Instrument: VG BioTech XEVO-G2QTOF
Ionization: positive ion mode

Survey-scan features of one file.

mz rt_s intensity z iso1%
231.925 45 3.0e2 - -
82.013 45 7.9e2 - -
354.935 45 6.6e2 - -
415.875 45 4.2e2 - -
613.889 45 3.1e2 - -
536.883 45 3.1e2 1 55
204.968 45 6.6e2 - -
297.943 45 4.1e2 - -
470.918 45 3.1e2 - -
287.950 45 2.9e2 - -
74.531 45 2.9e2 - -
626.870 45 2.9e2 - -
643.879 45 7.1e2 - -
452.904 45 6.3e2 1 36
243.997 45 5.6e2 - -
527.909 45 5.2e2 - -
584.893 45 4.7e2 - -
499.908 45 4.5e2 - -
240.952 45 4.2e2 - -
583.911 45 3.5e2 - -
231.920 45 3.0e2 - -
298.944 45 5.7e2 - -
496.901 45 4.4e2 - -
115.989 45 7.8e2 - -
116.985 45 7.2e2 - -
524.900 45 5.1e2 - -
271.947 45 4.9e2 - -
113.010 45 4.2e2 - -
100.024 45 3.3e2 - -
614.894 45 3.3e2 - -
272.941 45 3.1e2 - -
414.876 45 3.0e2 - -
413.869 45 4.7e2 - -
106.005 45 3.9e2 - -
583.900 45 3.8e2 - -
140.960 45 2.9e2 - -
134.994 45 6.7e2 - -
451.892 45 3.1e2 - -
315.951 45 2.9e2 - -
643.892 46 3.5e2 - -
160.995 46 3.1e2 - -
612.886 46 5.6e2 - -
288.955 46 4.6e2 - -
66.016 46 3.4e2 - -
149.952 46 3.1e2 - -
272.947 46 3.0e2 - -
141.959 46 4.0e2 - -
314.953 46 6.0e2 - -
638.900 46 4.2e2 - -
298.945 46 3.4e2 - -
219.991 46 3.2e2 - -
160.992 46 2.9e2 - -
356.935 46 3.7e2 - -
451.906 46 3.1e2 - -
125.987 46 5.7e2 - -
354.934 46 4.1e2 - -
216.951 46 4.0e2 - -
297.942 46 3.5e2 - -
271.943 46 3.4e2 - -
228.966 46 3.2e2 - -
641.878 46 4.5e2 - -
497.918 46 3.2e2 - -
68.983 46 3.0e2 - -
452.903 47 3.2e2 - -
146.165 47 7.3e2 1 14
351.887 47 3.9e2 - -
436.854 47 4.7e2 - -
521.815 47 3.0e2 - -
129.140 47 2.9e2 - -
434.844 47 5.1e2 - -
304.892 47 7.8e2 - -
237.905 47 4.8e2 - -
238.903 47 7.3e2 - -
336.845 47 6.5e2 - -
352.881 47 5.2e2 - -
520.825 47 3.9e2 - -
556.777 47 2.9e2 - -
472.817 47 6.2e2 - -
640.737 47 5.1e2 - -
474.818 47 3.3e2 - -
740.681 48 3.3e2 - -
658.714 48 5.2e2 - -
574.748 48 4.8e2 - -
656.714 48 6.2e2 - -
572.757 48 5.8e2 - -
910.592 48 3.2e2 - -
510.789 48 3.9e2 - -
780.636 48 3.1e2 - -
964.553 48 2.9e2 - -
694.672 48 6.6e2 - -
794.632 48 4.0e2 - -
796.626 49 5.6e2 - -
1039.521 49 3.7e2 - -
1038.512 49 3.5e2 - -
610.738 49 3.0e2 - -
1047.497 49 4.4e2 - -
1090.482 49 4.0e2 - -
696.680 49 3.6e2 - -
1200.437 49 3.5e2 - -
780.649 49 3.4e2 - -
965.565 49 3.1e2 - -
978.557 49 3.1e2 - -
293.853 49 3.1e2 - -
210.882 49 7.2e2 - -
1030.535 49 4.6e2 - -
1384.359 49 4.0e2 - -
1081.495 49 4.0e2 - -
1006.524 49 3.7e2 - -
946.583 49 3.1e2 - -
862.608 49 6.4e2 - -
864.603 49 5.1e2 - -
545.734 49 4.8e2 - -
1116.476 49 4.0e2 1 55
1334.372 49 3.2e2 - -
1124.481 49 3.0e2 1 80
1073.521 49 2.9e2 - -
946.567 49 5.2e2 - -
1130.472 49 5.1e2 1 70
1166.458 49 4.1e2 - -
1217.438 49 3.6e2 - -
1046.471 49 3.4e2 - -
459.761 49 3.3e2 - -
1005.514 49 3.2e2 - -
913.552 49 2.9e2 1 63
459.774 49 7.3e2 - -
610.718 49 6.8e2 - -
612.718 49 6.4e2 - -
778.646 49 6.2e2 - -
946.552 49 5.6e2 - -
1200.455 49 5.2e2 - -
1049.492 49 4.7e2 1 59
1040.508 49 4.0e2 - -
913.576 49 3.3e2 - -
798.610 49 3.2e2 - -
1334.386 49 3.0e2 - -
376.806 49 7.3e2 - -
1048.504 49 7.2e2 - -
610.726 49 7.0e2 - -
862.594 49 5.7e2 - -
1046.511 49 5.4e2 1 73
997.531 49 4.8e2 - -
955.551 49 4.4e2 1 93
548.724 49 3.0e2 - -
212.843 49 2.9e2 - -
1046.496 49 6.4e2 - -
948.561 49 4.5e2 - -
1032.529 49 4.2e2 - -
1123.485 49 3.2e2 - -
1284.426 49 3.0e2 - -
322.866 49 2.9e2 - -
1004.507 49 3.3e2 - -
1132.442 50 4.2e2 - -
461.766 50 3.4e2 - -
510.780 50 3.2e2 - -
1174.470 50 2.9e2 - -
796.599 50 4.4e2 - -
1048.482 50 3.4e2 - -
489.796 50 6.6e2 - -
1216.418 50 4.8e2 - -
1046.480 50 3.8e2 - -
251.029 50 3.1e2 - -
303.900 50 4.8e2 - -
555.789 50 4.3e2 - -
545.743 50 3.2e2 - -
320.873 50 4.8e2 - -
632.657 50 4.3e2 - -
575.764 50 3.5e2 - -
123.927 50 3.4e2 - -
349.884 50 7.0e2 - -
450.739 50 5.2e2 - -
489.801 50 4.3e2 - -
296.811 50 4.3e2 - -
583.761 50 3.7e2 - -
600.789 50 3.0e2 - -
265.924 50 4.4e2 - -
642.799 50 4.1e2 - -
264.942 50 3.8e2 - -
308.942 50 3.6e2 - -
563.734 50 3.5e2 - -
448.738 51 7.0e2 - -
380.778 51 6.8e2 - -
392.909 51 6.1e2 - -
561.733 51 5.2e2 - -
264.939 51 4.3e2 - -
348.901 51 5.2e2 - -
183.956 51 4.1e2 - -
183.960 51 4.4e2 - -
335.976 51 7.7e2 - -
380.881 51 5.1e2 - -
419.942 51 3.9e2 - -
321.843 51 6.4e2 - -
323.841 51 5.7e2 - -
214.048 51 3.8e2 - -
249.912 51 3.8e2 - -
374.905 51 3.5e2 - -
222.027 51 3.1e2 - -
243.187 51 3.9e2 - -
223.969 51 3.5e2 - -
370.853 51 3.1e2 - -
296.923 51 4.7e2 - -
